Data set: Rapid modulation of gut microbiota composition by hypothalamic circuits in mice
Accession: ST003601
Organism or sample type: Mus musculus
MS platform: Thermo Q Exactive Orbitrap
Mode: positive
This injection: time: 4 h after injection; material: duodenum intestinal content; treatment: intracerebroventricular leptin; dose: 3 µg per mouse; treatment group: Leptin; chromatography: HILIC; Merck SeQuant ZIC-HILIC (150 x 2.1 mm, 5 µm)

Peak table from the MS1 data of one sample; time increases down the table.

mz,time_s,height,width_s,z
103.0947,174,4.2e4,69,-
500.2487,177,1.3e6,13,1
675.3336,177,7.6e5,16,1
84.0574,177,6.6e5,36,-
371.1918,177,2.6e5,13,-
528.3157,177,1.1e5,19,-
679.3388,177,7.2e4,13,-
153.1022,177,5.5e4,127,-
569.3648,177,5.5e4,20,-
324.2892,177,4.8e4,59,-
210.1487,180,4.3e5,16,-
233.1129,180,4.0e5,13,-
343.1970,180,3.2e5,23,1
406.1702,180,2.5e5,13,-
120.0655,180,2.3e5,59,-
215.1025,180,2.0e5,16,-
108.0808,180,9.4e4,26,-
375.1293,184,8.3e4,16,-
83.0672,184,4.4e4,62,-
514.2828,187,1.1e6,19,1
496.2719,187,9.0e5,16,1
137.0458,187,8.7e5,23,-
286.1758,187,1.6e5,29,-
199.1804,187,4.0e4,140,-
83.0628,190,8.4e5,36,-
83.0633,190,6.6e5,13,-
91.0518,190,6.5e5,10,-
76.0736,190,6.0e5,13,-
318.3152,190,3.0e5,13,-
83.0641,190,2.0e5,13,-
83.0649,190,1.2e5,26,-
81.0476,190,1.1e5,10,-
83.0655,190,1.1e5,13,-
330.2997,190,7.8e4,16,-
616.3295,190,6.9e4,13,-
375.1869,193,5.8e5,16,1
304.3231,193,4.3e5,13,-
290.2842,193,2.8e5,13,-
91.0511,193,1.6e5,13,-
212.2371,193,1.3e5,13,-
502.2684,193,9.0e4,19,-
180.0878,193,7.5e4,16,-
141.0658,193,4.5e4,98,-
61.0271,197,1.2e6,10,-
276.2683,197,4.2e5,10,-
371.2286,197,3.2e5,39,1
303.1702,197,2.5e5,16,-
92.0021,197,2.4e5,10,-
240.1957,197,2.3e5,13,-
370.1357,197,1.6e5,13,-
766.5375,197,1.4e5,23,-
529.2939,197,1.4e5,23,-
156.0721,197,7.0e4,101,-
740.5207,197,5.5e4,29,-
61.0405,200,1.7e6,16,1
100.0756,200,1.2e6,19,-
515.3148,200,8.0e5,19,1
61.0379,200,6.6e5,13,-
103.0632,200,5.7e5,16,-
304.1500,200,2.9e5,19,-
560.3367,200,2.0e5,13,-
300.1917,200,1.6e5,13,-
480.2776,200,1.2e5,26,-
240.0688,200,1.1e5,13,-
121.0649,200,1.0e5,23,-
104.0705,203,5.7e5,26,-
714.5066,203,5.3e5,23,1
742.5378,203,4.4e5,26,1
698.3537,203,3.5e5,23,1
152.0706,203,2.4e5,23,-
201.0869,203,1.9e5,13,-
227.1025,203,1.4e5,29,-
228.1958,203,1.1e5,26,-
738.5056,203,1.1e5,23,-
252.1590,203,9.4e4,16,-
242.1386,203,7.7e4,19,-
212.1392,203,7.6e4,33,-
517.2935,203,4.5e4,16,-
170.1175,206,1.6e6,20,1
144.9821,206,1.3e6,55,-
224.0835,206,1.2e6,13,-
320.1272,206,8.5e5,13,-
357.2128,206,3.7e5,13,-
486.2332,206,3.6e5,13,1
298.3464,206,3.2e5,13,-
442.3674,206,2.6e5,13,-
716.5214,206,2.3e5,23,1
207.0570,206,1.8e5,13,-
397.2443,206,1.8e5,16,-
147.0764,206,1.3e5,16,-
498.2904,206,1.3e5,16,1
130.0611,206,7.0e4,20,-
162.1125,206,4.3e4,23,-
208.1333,206,3.5e4,29,-
240.0357,210,8.7e5,20,1
283.1034,210,5.6e5,20,-
190.0709,210,4.8e5,13,-
220.1001,210,3.0e5,20,-
210.1487,210,2.2e5,13,-
176.0375,210,2.1e5,26,-
